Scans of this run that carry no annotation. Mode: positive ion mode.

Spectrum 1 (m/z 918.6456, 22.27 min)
562.5538 (100)  310.3090 (21)  292.2997 (12)  270.2783 (9).

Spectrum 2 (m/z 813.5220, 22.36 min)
184.0726 (100)  289.2148 (25)  185.0758 (14)  345.2406 (13)  353.3033 (6)  151.0972 (6)  191.1427 (6)  86.0966 (4)  95.0856 (4).

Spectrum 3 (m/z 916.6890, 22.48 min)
495.2641 (100)  551.3260 (69)  607.3884 (21)  439.2002 (12).

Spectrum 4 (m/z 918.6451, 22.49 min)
562.5534 (100)  310.3093 (18)  270.2776 (12)  292.2992 (11)  496.2680 (7)  328.3182 (6)  544.5420 (5)  552.3280 (5)  495.2628 (4).

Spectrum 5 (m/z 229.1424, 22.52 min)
109.1011 (100)  229.1412 (80)  67.0546 (38)  173.1166 (32)  155.1060 (17)  57.0341 (10)  119.0854 (9)  137.0954 (6)  95.0855 (5)  83.0856 (5).

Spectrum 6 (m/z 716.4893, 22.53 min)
522.4497 (100)  324.3247 (21)  306.3142 (19)  184.0726 (14)  504.4384 (13)  216.1587 (12)  171.1370 (9)  198.1479 (6)  135.1161 (5)  575.5002 (5)  81.0700 (4).

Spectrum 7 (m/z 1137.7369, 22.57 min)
495.2640 (100)  551.3263 (75)  607.3878 (22)  439.2014 (13).

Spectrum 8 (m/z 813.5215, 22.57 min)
184.0726 (100)  289.2151 (22)  345.2409 (14)  185.0760 (13)  95.0854 (5)  353.3018 (5)  191.1424 (4).

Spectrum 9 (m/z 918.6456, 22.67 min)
562.5533 (100)  310.3087 (22)  270.2776 (11)  292.2982 (10)  328.3189 (6)  544.5408 (5).

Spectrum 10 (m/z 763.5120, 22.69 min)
101.0709 (100)  59.0609 (40)  60.0449 (10).

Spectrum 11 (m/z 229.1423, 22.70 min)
109.1011 (100)  229.1413 (59)  67.0547 (32)  173.1166 (28)  155.1061 (13)  57.0341 (9)  119.0852 (7)  137.0956 (6)  95.0855 (6)  83.0857 (5)  81.0700 (4).

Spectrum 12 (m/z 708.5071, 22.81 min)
495.2641 (100)  551.3265 (82)  607.3885 (26)  439.2018 (11).

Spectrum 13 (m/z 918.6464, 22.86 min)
562.5529 (100)  310.3087 (18)  270.2777 (11)  292.2982 (9)  328.3192 (8)  544.5414 (6).

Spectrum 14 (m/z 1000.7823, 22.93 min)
495.2639 (100)  551.3262 (67)  607.3867 (20)  439.2028 (13).

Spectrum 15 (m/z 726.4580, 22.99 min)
685.4329 (100)  184.0725 (16)  726.4554 (12).

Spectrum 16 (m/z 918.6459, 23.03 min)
562.5530 (100)  310.3087 (20)  270.2778 (11)  292.2985 (8)  328.3203 (5).

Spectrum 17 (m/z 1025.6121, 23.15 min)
495.2639 (100)  551.3260 (52)  439.2010 (15)  251.0454 (14)  607.3887 (12).

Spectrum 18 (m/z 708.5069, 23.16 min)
495.2639 (100)  551.3263 (78)  607.3882 (25)  439.2017 (11).

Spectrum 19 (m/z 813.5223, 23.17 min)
184.0726 (100)  289.2149 (20)  345.2406 (14)  185.0763 (13)  353.3022 (6)  191.1424 (4)  165.1270 (4).

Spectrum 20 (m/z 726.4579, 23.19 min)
685.4323 (100)  184.0728 (19)  726.4565 (11)  550.4325 (10).

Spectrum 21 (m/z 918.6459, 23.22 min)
562.5530 (100)  310.3085 (22)  270.2780 (12)  292.2978 (11)  328.3195 (7)  544.5391 (5).

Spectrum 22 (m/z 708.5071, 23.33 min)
495.2641 (100)  551.3264 (76)  607.3884 (26)  439.2014 (11).

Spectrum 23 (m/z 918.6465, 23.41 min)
562.5527 (100)  310.3087 (21)  270.2773 (12)  292.2980 (9)  544.5408 (5)  328.3192 (5).

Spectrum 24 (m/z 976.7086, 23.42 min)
90.0551 (100)  132.1013 (81)  495.2632 (44)  551.3251 (24)  254.2102 (21)  272.2208 (15)  439.2012 (4).

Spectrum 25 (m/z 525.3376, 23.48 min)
405.2589 (100)  209.1145 (32)  197.0794 (23)  419.2748 (11)  69.0703 (5)  188.0096 (5)  271.8281 (5)  67.8993 (5)  67.8951 (5)  149.0851 (5).

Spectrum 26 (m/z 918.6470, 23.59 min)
562.5529 (100)  310.3094 (22)  270.2774 (11)  328.3199 (8)  292.2978 (8)  544.5443 (6).

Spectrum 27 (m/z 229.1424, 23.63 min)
109.1010 (100)  229.1413 (52)  67.0546 (40)  173.1166 (33)  155.1060 (18)  57.0340 (10)  119.0851 (9)  95.0855 (5)  137.0950 (5)  83.0855 (5)  71.0494 (5)  59.0495 (4).

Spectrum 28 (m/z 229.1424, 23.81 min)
109.1011 (100)  229.1412 (63)  67.0546 (37)  173.1165 (28)  155.1060 (17)  57.0341 (12)  119.0852 (12)  137.0953 (6)  95.0853 (5)  83.0856 (4).

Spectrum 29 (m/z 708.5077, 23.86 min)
495.2639 (100)  551.3264 (83)  607.3884 (25)  439.2014 (11).

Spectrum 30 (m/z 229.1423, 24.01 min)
109.1011 (100)  229.1412 (57)  67.0546 (39)  173.1165 (30)  155.1060 (18)  57.0341 (12)  119.0855 (9)  137.0951 (5)  95.0854 (5)  83.0855 (4).

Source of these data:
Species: Polaribacter dokdonensis
Acquired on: Q Exactive Plus
Preparation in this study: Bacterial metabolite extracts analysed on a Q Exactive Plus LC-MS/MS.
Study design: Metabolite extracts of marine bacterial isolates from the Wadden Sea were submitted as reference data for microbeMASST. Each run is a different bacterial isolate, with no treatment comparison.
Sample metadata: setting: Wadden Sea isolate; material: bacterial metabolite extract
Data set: microbeMASST submission MPI Bremen
Repository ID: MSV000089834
